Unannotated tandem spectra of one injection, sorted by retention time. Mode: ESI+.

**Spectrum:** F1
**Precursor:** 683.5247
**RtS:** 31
683.5246,12  403.2776,9
403.2286,6  402.2666,32
401.2661,100  341.2346,3
125.0203,16  119.0895,2

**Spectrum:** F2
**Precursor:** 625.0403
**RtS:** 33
623.0323,33  622.0290,100
559.0204,1  558.0166,5
541.0096,4  540.0067,14
478.9895,1  477.9895,5
475.9944,3  455.9861,3
415.9710,2  413.9770,2
393.9705,3  351.9602,2
331.9532,2  289.9428,1

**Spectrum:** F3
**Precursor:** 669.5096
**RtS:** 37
648.9905,5  623.0281,18
622.9447,5  622.0290,100
602.0226,22  582.0132,8
541.0243,6  540.9933,5
540.0037,21  477.9901,6
475.9970,6  415.9595,4
255.0312,4

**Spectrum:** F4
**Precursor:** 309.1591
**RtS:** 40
276.0939,14  275.0904,100
274.0507,7  264.0772,5
261.0803,6  260.0706,19
242.0557,14  232.0656,9
231.0666,35  226.0786,14
225.0756,81  220.0376,7
216.0398,7  202.1071,11
183.0507,5  182.0502,6
181.0495,67  173.0506,8
170.0229,6  164.0435,10
129.0256,12  107.0506,5

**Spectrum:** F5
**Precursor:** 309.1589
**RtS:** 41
276.0931,19  275.0906,99
274.0458,8  260.0674,23
259.0207,5  242.0595,11
232.0667,6  231.0648,39
226.0800,10  225.0757,100
220.0369,7  215.0351,6
207.0697,5  202.1051,5
182.0544,11  181.0498,95
173.0517,7  154.0585,6
151.0388,12  129.0268,19
105.0695,5  104.1088,11

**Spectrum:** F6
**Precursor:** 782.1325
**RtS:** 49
623.0327,4  622.0290,20
425.1469,1  425.0793,1
368.4382,1  162.1116,3
161.1056,7  146.0857,3
145.0833,10  144.0798,100
143.0700,1

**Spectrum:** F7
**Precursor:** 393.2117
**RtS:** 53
393.2099,100  329.1706,6
327.1610,9  325.1419,6
309.9495,8  264.1423,5
247.9348,6  229.0489,5
225.9762,4  224.0680,9
223.0593,11  186.0138,5
153.0177,9

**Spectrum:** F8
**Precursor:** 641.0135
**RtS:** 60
637.9866,5  622.0287,4
617.9680,5  604.0367,5
603.0219,14  602.0284,100
601.9599,10  582.0176,13
561.9988,6  540.0276,5
539.9860,5  519.9991,7
518.0090,9  477.9893,5
455.9867,5  435.9782,4
373.9601,5  361.1790,4
250.9849,4  240.0215,5

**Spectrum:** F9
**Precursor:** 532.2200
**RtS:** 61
474.1444,19  473.1420,100
443.0820,4  413.1246,6
357.1370,4  342.1151,8
297.1199,6  294.0833,6
293.0794,11  275.0896,13
265.0887,10  265.0269,4

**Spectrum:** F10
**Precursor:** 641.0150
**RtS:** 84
637.9611,11  603.0262,12
602.0233,100  601.9538,10
583.0230,8  582.0125,22
562.0063,8  543.0043,5
542.0021,9  540.0095,10
538.0230,7  518.0079,9
478.0044,6  455.9807,13
435.9743,7  393.9764,7
359.2367,5  359.1887,5
337.2056,5  333.0646,7
156.0782,6  137.0653,5

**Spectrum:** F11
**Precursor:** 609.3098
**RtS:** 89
609.3083,100  482.1721,5
337.2052,5  304.0547,7
303.0496,22  217.0929,5

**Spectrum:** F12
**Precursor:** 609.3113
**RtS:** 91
609.3101,100  345.1490,2
304.0516,9  303.0498,63
303.0002,3  289.9621,1
155.9955,1

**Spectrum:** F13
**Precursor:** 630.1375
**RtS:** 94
503.0489,17  487.0925,12
485.0361,11  419.0273,16
396.0317,6  395.0273,21
377.0150,29  347.0594,6
340.9974,16  331.0991,100
325.0292,13  304.0527,19
303.0507,97  245.0312,6
237.0313,6  219.0192,24
217.0378,7  203.0196,9
185.0087,11  177.0094,8
158.9982,6  143.0005,10

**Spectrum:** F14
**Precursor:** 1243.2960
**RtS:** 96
951.1441,2  649.1061,3
635.1475,7  634.1473,30
633.1426,100  631.0856,1
630.6398,1  630.1397,2
630.0469,1  629.0493,4
487.0655,1  331.1022,3
304.0551,1  303.0504,11
129.0539,1

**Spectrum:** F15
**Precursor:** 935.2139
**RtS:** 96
652.1234,5  651.1110,8
650.1069,9  649.1083,37
632.1000,7  631.0934,18
630.6382,12  630.1415,7
503.0420,6  485.0364,5
476.0818,12  465.1064,8
419.0285,11  365.0735,5
305.0500,5  304.0517,10
303.0504,100  287.0392,6
245.0385,5  219.0238,6
147.0674,5  129.0519,7

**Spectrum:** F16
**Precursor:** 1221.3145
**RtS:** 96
612.1562,1  611.1586,1
466.1104,2  465.1029,13
305.0561,2  304.0534,15
303.0498,100  129.0547,2

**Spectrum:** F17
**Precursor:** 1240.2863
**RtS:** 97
951.1561,2  650.1218,1
649.1077,5  635.1478,2
634.1483,20  633.1434,100
633.0339,2  631.1220,1
630.6376,1  630.1342,2
629.0623,1  465.1095,2
331.0982,5  325.0339,1
305.0580,1  304.0480,2
303.0482,23  303.0154,2
129.0536,3

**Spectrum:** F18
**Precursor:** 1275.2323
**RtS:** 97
667.0744,5  666.0894,7
665.0827,25  660.0126,6
659.0106,34  658.0042,100
649.1088,5  635.1377,5
634.1477,7  633.1388,8
521.0317,7  520.0294,13
519.0231,61  518.0178,14
503.0264,5  502.0116,3
443.0049,3  441.0016,3
428.9898,3  416.9824,5
363.0415,4  303.0496,17

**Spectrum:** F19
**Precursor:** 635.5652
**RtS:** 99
633.1432,100  623.0363,8
622.0309,44  540.0088,5
503.0458,6  488.0854,5
487.0825,5  395.0263,12
377.0183,18  359.0105,5
332.0975,9  331.0976,74
325.0310,22  324.0249,7
303.0461,27  243.0817,6
219.0177,12  203.0155,5
201.0087,5  185.0103,6
177.0110,5  97.0288,5

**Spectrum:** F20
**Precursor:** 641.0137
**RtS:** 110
637.9767,17  622.0267,14
619.9941,6  603.0322,11
602.0190,100  601.9705,14
583.0172,6  582.0339,14
562.0010,7  540.0030,15
521.9885,5  518.0011,9
457.9937,5  455.9818,11
455.9469,5  399.9611,5
393.9701,10  351.9571,5
266.9975,5  266.9351,6

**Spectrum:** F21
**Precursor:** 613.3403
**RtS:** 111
613.3410,100  335.1637,3
334.1663,3  324.0188,4
305.0520,5  304.0521,7
303.0469,24  85.0309,4

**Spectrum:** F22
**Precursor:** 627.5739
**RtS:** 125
626.0353,8  625.0309,54
624.0321,100  623.0348,30
622.0290,74  560.0134,9
543.0150,8  542.0060,21
539.9949,10  488.0604,7
479.9864,7  477.9846,13
476.0018,9  469.0418,9
379.0307,24  362.0211,12
361.0214,40  326.0637,9
317.0603,8  287.0511,21
219.0173,11  201.0078,10

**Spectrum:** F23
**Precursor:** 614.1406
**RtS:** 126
551.1648,8  487.0523,8
486.9737,9  471.0836,14
469.0397,17  403.0326,19
379.0333,15  361.0252,24
347.0630,12  343.0031,8
332.1026,17  331.0992,100
309.0364,16  308.0272,23
303.0545,10  287.0559,66
245.0220,9  226.1564,8
219.0166,10  203.0169,7
201.0119,7  179.0272,7

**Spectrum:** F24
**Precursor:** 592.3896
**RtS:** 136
592.3833,7  577.3837,24
576.3878,100  575.3749,15
574.3687,31  418.0943,5
287.0485,5  273.2102,5
271.2033,10  269.0782,4
255.2096,9  253.1942,9
199.1493,4  157.1051,8
149.1340,4  149.0943,4
133.1024,4  112.0747,5

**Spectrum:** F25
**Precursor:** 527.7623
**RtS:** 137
526.1902,4  509.1928,4
416.3394,6  415.3380,37
414.3371,100  377.2078,5
255.2101,8  198.9957,5
175.0411,6  172.0768,4
170.0570,5  161.1329,5
145.0501,24  134.0479,5
127.0421,6  112.0750,18

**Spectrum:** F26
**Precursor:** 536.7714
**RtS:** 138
529.2687,6  528.7686,19
528.2664,61  527.7643,100
479.1340,4  461.7466,2
457.7068,3  457.2046,5
415.3392,9  414.3357,19
273.2193,2  255.2098,3
161.1322,5  149.0932,2
145.0471,4  127.0394,3
124.1100,2  115.0359,3
113.0800,2  112.0755,24
105.0694,2  84.0836,3

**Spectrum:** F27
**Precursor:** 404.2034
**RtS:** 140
404.2055,92  402.1170,79
393.2110,27  367.8618,28
339.2200,100  333.9418,40
321.2231,45  319.1988,49
305.1529,34  251.0817,33
233.0688,36  227.0949,29
202.1103,40  193.0477,33
188.9729,38  188.0733,32
118.9616,31  117.9598,41
116.9799,31

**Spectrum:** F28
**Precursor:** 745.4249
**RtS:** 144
745.4160,100  705.9958,11
602.0133,5  566.2174,6
493.5526,5  479.1129,5
323.0904,5  246.0818,5

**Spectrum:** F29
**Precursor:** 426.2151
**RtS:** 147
426.2123,57  375.1988,35
357.2213,17  339.2114,18
335.1671,15  309.0855,17
243.1085,16  206.0360,19
180.1018,100  152.0742,16
126.0951,15  78.0385,19

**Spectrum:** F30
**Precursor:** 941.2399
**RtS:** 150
941.2316,100  641.1981,8
640.1927,20  639.1893,61
622.0233,5  337.2083,5
331.0864,10  303.0439,9

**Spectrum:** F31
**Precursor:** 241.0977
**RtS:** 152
201.0914,3  200.0887,13
199.0871,94  182.0740,12
181.0746,100  166.0556,4
155.0704,4  154.0641,30

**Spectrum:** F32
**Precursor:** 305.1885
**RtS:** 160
245.8565,5  245.1611,11
244.1140,9  226.8804,5
181.1043,17  180.1014,100
166.0889,12  162.0865,8
153.0549,4  138.0954,14
136.0764,4  134.0949,5
124.0741,11  123.0701,5
122.0924,7  120.0776,14
109.0860,7  108.0791,11
95.0889,5

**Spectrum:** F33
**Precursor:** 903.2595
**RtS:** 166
901.4937,7  900.4784,10
623.0259,5  532.5628,4
449.1101,5  397.3375,4
317.0782,3  291.0881,14
288.0599,16  287.0559,100
273.0722,5  246.0853,5
245.0791,5  208.0731,4
181.0529,5  178.0496,5
177.0530,43  167.0368,15
166.0892,6  165.1131,3
149.0188,4  145.0300,4

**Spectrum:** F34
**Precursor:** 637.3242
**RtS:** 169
637.3242,24  634.3448,1
633.8459,2  602.0308,4
601.9821,2  514.2496,1
513.2330,2  512.2412,13
512.1761,2  471.2630,2
470.2582,5  469.2555,15
468.2544,2  396.2227,2
346.1836,3  345.1763,22
344.1724,100  343.1653,44
337.1949,2  272.1455,1
271.1443,2  180.1031,1

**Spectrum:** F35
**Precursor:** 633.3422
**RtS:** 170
633.3432,80  631.3300,6
630.8382,14  630.3306,11
525.2823,7  512.2343,15
469.2531,18  437.2331,13
393.2090,11  373.1510,6
344.1711,100  344.1329,7
343.1629,45  331.1871,5
294.1078,5  262.1285,6
261.1298,7  236.0931,6
233.0730,6  217.1096,9
175.0969,7  133.0881,15

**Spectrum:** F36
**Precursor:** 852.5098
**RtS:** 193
852.5095,100  850.5004,1
850.4330,1  842.3400,1
667.2526,1  622.0303,1
580.4101,1  578.4011,1
578.1245,1  425.0230,1
416.3524,1  337.1811,1
261.0330,1  243.1637,1
199.1114,1  181.0191,1
180.1019,1

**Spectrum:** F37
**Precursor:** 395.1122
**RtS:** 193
395.1172,7  379.1230,3
378.1002,8  377.0995,19
377.0417,3  339.0880,3
288.0723,3  283.1016,3
269.0415,3  258.0456,13
257.0424,100  246.0467,4
245.0450,17  229.0489,9
228.0483,2  227.0845,3
189.1233,3  178.0908,3
171.1034,3  165.0560,3
161.1026,3  133.0638,4

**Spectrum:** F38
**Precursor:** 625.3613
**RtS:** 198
623.0317,31  622.0292,100
594.3353,1  593.3323,4
559.0203,1  558.0165,5
541.0098,4  540.0065,15
478.9928,2  477.9894,6
475.9935,4  469.2516,3
468.2493,8  457.9841,1
455.9879,3  415.9722,2
413.9763,2  393.9698,4
351.9626,1  344.1728,3
331.9517,2  289.9430,1

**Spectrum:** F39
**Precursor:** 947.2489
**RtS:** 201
641.1367,9  640.1369,27
639.1347,100  622.1267,9
621.1128,17  507.0878,7
485.0744,16  480.0950,5
479.0990,24  353.0294,10
338.0988,6  327.0526,9
303.0815,10  303.0529,8
302.0435,8  301.0362,28
273.0358,6  251.0933,6
207.0632,37  179.0698,5
167.0718,5  97.0269,5

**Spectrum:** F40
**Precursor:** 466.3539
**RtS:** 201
449.3625,7  448.3335,15
431.3355,37  430.3286,100
413.3107,6  401.2991,6
384.2956,6  383.2883,9
341.1042,5  273.2213,43
259.0873,5  255.2098,33
201.1670,5  162.1350,5
161.1314,12  137.0551,4
135.1152,6  133.0633,5
126.0917,5  107.0895,5
100.0725,4  84.0531,6

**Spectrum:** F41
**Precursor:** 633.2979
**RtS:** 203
633.2953,36  622.0404,12
596.3376,5  595.3462,15
576.3875,13  527.2300,7
526.2220,15  509.2150,20
508.2141,100  471.2693,6
470.2622,16  464.2114,6
424.1549,6  402.1406,23
401.1391,85  399.1056,12
398.0798,5  384.1304,8
383.1316,37  345.1793,23
255.2056,9  177.0537,5

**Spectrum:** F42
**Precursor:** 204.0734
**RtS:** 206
202.0413,21  202.0221,20
201.0117,37  200.0239,23
195.0662,63  194.0583,48
193.0586,24  192.0125,20
189.0192,38  177.0560,49
177.0295,22  175.0289,46
173.0189,20  168.0496,28
167.0729,100  167.0480,30
166.0651,62  161.0146,38
152.0627,22  150.0410,36
140.0606,21  139.0528,38

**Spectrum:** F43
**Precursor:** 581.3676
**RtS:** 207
581.3730,17  579.4056,67
579.2889,5  578.4041,100
561.3939,9  560.3831,15
457.2853,10  456.2856,43
331.2010,22  273.2249,6
256.2169,21  255.2063,24
243.1244,8  236.1029,6
199.1450,6  180.0988,10
173.1368,7  161.1346,23
147.1185,7  120.0820,5
114.0895,11  107.0487,6

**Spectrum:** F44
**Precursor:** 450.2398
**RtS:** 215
450.2380,5  448.3439,13
432.3380,6  431.3358,25
430.3300,76  327.1570,3
326.1582,17  325.1542,100
310.1305,7  287.2003,5
273.2195,5  266.1321,3
265.1328,3  255.2115,7
251.1151,4  250.1116,4
161.1324,4  158.1184,2
156.1004,2  147.1181,2
129.0732,3  128.0699,11

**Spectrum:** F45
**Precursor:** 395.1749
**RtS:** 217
353.2071,4  337.2097,7
331.2072,3  289.1256,11
288.1214,36  257.1169,6
245.1158,4  244.0924,55
243.0853,100  209.0788,5
207.1076,3  202.0968,5
187.0748,4  176.0523,5
174.1145,6  172.0920,5
159.9787,3

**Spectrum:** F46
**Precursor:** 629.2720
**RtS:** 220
507.2024,10  506.1938,66
470.2602,9  468.2429,7
446.1714,11  418.1804,11
417.1829,20  401.1550,29
400.1556,100  343.1245,7
342.1500,38  311.1419,24
306.0717,7  295.1193,22
294.1113,94  294.0537,7
263.1284,7  236.1078,9
180.1010,11  177.0515,8
169.9457,7  107.0504,27

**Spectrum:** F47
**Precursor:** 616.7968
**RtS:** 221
616.7943,41  615.2135,58
540.0060,56  478.1811,60
477.9933,56  455.9860,44
454.2361,41  450.1935,41
416.3600,68  356.1559,39
339.2170,44  330.1020,36
285.1183,40  255.2104,68
244.1117,38  177.0528,100
171.0719,38  163.0399,45
147.1135,59  139.0967,41
139.0439,40  138.0908,67

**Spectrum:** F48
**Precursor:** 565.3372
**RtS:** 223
548.3329,5  547.3351,12
442.2645,6  441.2628,25
440.2504,10  424.2523,17
423.2472,35  422.2440,67
412.2602,17  402.1712,7
317.1760,7  316.1707,18
315.1685,100  301.1869,5
300.1836,11  299.1746,12
288.1794,6  287.1770,6
265.0864,4  255.1496,10
242.1174,11  121.0586,6

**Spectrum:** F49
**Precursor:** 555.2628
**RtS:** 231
555.2588,100  553.2645,9
552.2573,4  537.2529,4
512.2407,5  511.2699,4
496.2433,6  481.2305,4
469.2603,7  467.2611,4
375.1944,4  343.1767,4
328.1179,4  313.1465,4
257.1284,4  256.1170,5
213.1407,9  195.0635,4
177.0536,5  156.0708,4
129.0421,4  108.0768,4

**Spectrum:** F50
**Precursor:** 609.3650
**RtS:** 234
609.3661,41  607.3541,4
486.2824,5  485.2853,41
484.2808,100  484.2108,4
466.2056,5  409.1659,4
360.1982,20  359.1968,71
358.1860,4  317.1682,4
317.1212,4  303.1672,5
300.1665,4  293.0746,4
287.1393,4  240.0643,4
194.1125,8  194.0757,4
180.1026,29  123.0413,5

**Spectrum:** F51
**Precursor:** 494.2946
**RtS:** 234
494.2947,17  416.3405,7
415.3384,22  414.3394,100
413.3257,3  397.3292,4
396.3284,13  329.2090,4
323.1435,3  319.0448,3
275.1579,4  274.2241,6
272.0962,3  271.0962,9
251.1117,3  241.0989,3
223.0892,3  163.0743,3
161.1282,5  151.0386,13
137.0624,4  133.0641,4

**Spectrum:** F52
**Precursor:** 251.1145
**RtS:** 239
195.0546,2  194.0517,6
184.0449,4  183.0533,5
182.0494,100  167.0205,3
166.0231,2  165.0211,11
152.0566,5  149.9990,4
140.0275,3  135.0490,4
134.0457,44  109.0518,5
107.0315,3

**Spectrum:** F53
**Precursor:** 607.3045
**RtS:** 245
572.3235,35  571.3247,100
449.2608,15  448.2550,67
447.2438,37  446.2409,46
416.3488,12  373.1457,8
356.1447,7  347.1829,7
339.1248,7  324.1718,8
323.1727,26  322.1653,53
321.1553,42  315.0490,10
310.1648,8  301.1656,8
299.0513,8  202.0871,13
180.1029,14  148.0692,10

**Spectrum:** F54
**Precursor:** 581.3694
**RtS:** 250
578.4017,5  550.3483,21
549.3386,57  547.3345,7
425.2613,32  424.2577,100
423.2464,31  422.2430,52
406.2440,9  394.2117,16
350.2236,5  329.1775,6
301.1846,5  300.1835,49
299.1752,25  291.0736,5
285.1664,10  265.0833,5
257.1631,11  245.1632,9
231.0653,7  180.0986,5

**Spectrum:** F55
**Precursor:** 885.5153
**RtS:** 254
885.5103,100  883.4847,13
761.4232,19  760.4297,31
595.3455,7  594.3555,9
594.3204,12  593.3381,40
593.2774,7  582.3276,8
581.3328,12  579.4148,8
577.1350,7  469.2521,17
468.2515,39  467.2336,8
456.2491,12  343.1654,31
334.0721,7  283.1356,7
181.0458,7  180.1010,10

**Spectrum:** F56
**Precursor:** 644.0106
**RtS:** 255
644.0142,9  603.0125,8
602.0194,18  582.0039,10
500.2348,6  369.1942,6
351.0872,43  339.2251,7
331.1611,7  327.1364,7
326.1104,22  325.1072,100
323.0947,6  308.1002,9
307.0988,13  293.0800,18
291.1699,6  276.0699,6
265.0824,9  237.1008,6
180.0924,8  120.0749,8

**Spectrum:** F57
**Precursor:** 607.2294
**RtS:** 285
588.3140,5  484.2376,27
480.1192,11  433.2674,7
429.2324,5  349.2141,6
341.2437,6  317.1424,16
316.0517,17  315.0492,100
245.1712,5  187.0676,6
118.0874,6

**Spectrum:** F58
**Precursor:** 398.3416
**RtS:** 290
398.3407,100  98.0962,1

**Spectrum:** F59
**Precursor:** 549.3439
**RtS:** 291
549.3464,73  547.3448,9
547.2909,4  494.0113,7
426.2607,9  425.2617,35
424.2598,93  423.2515,11
422.2397,12  407.2381,6
406.2497,5  364.2491,5
301.1821,10  300.1823,100
299.1739,34  285.1574,20
258.1733,6  257.1643,30
245.1587,8  227.1540,5
187.1232,6  109.0636,5

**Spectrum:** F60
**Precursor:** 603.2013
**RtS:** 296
603.2025,3  481.1296,16
480.1287,100  480.0624,4
479.1193,12  478.0965,2
420.0978,2  408.0985,2
407.0961,3  406.0931,7
366.1662,2  339.2152,2
337.2052,3  315.0511,10
291.1762,2  256.1276,2
227.0739,2  215.0351,2
201.0510,3  161.0620,2
160.0740,4  112.0781,2

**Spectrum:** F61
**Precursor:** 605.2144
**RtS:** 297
605.2106,5  482.1344,5
481.1302,26  480.1281,100
479.1220,2  478.1108,1
462.1192,2  450.1187,1
438.1196,2  406.0884,3
329.0260,1  316.0527,2
315.0516,16  255.2112,4
126.0924,3

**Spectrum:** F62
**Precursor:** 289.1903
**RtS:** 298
274.1637,11  260.1449,11
259.1717,17  259.1418,24
258.1707,100  257.1656,46
245.1285,8  244.1499,16
243.1481,86  242.2505,16
242.1440,8  231.1461,13
230.1462,10  229.1320,27
228.1267,90  227.1182,21
215.1207,10  214.1107,25
213.1040,42  200.0977,11
199.0856,60  134.0930,8

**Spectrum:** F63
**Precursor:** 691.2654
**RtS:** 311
691.2598,100  678.2213,6
676.2464,5  663.2076,5
660.2461,6  633.2502,6
632.2515,6  631.2340,8
622.0292,6  618.2309,10
603.0316,6  602.1985,7
602.0036,8  601.2167,8
557.2326,5  539.9851,6
519.9973,6  343.1301,8
329.1579,5  256.0909,5
255.1197,8  137.0599,6

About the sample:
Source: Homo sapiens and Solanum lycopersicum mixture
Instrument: maXis
Study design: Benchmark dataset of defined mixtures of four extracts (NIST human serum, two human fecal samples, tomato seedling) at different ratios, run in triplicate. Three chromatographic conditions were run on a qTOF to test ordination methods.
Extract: 70/30 methanol/water, SPE Oasis HLB
Material: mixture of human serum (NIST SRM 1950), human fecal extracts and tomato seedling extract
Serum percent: 0
Study: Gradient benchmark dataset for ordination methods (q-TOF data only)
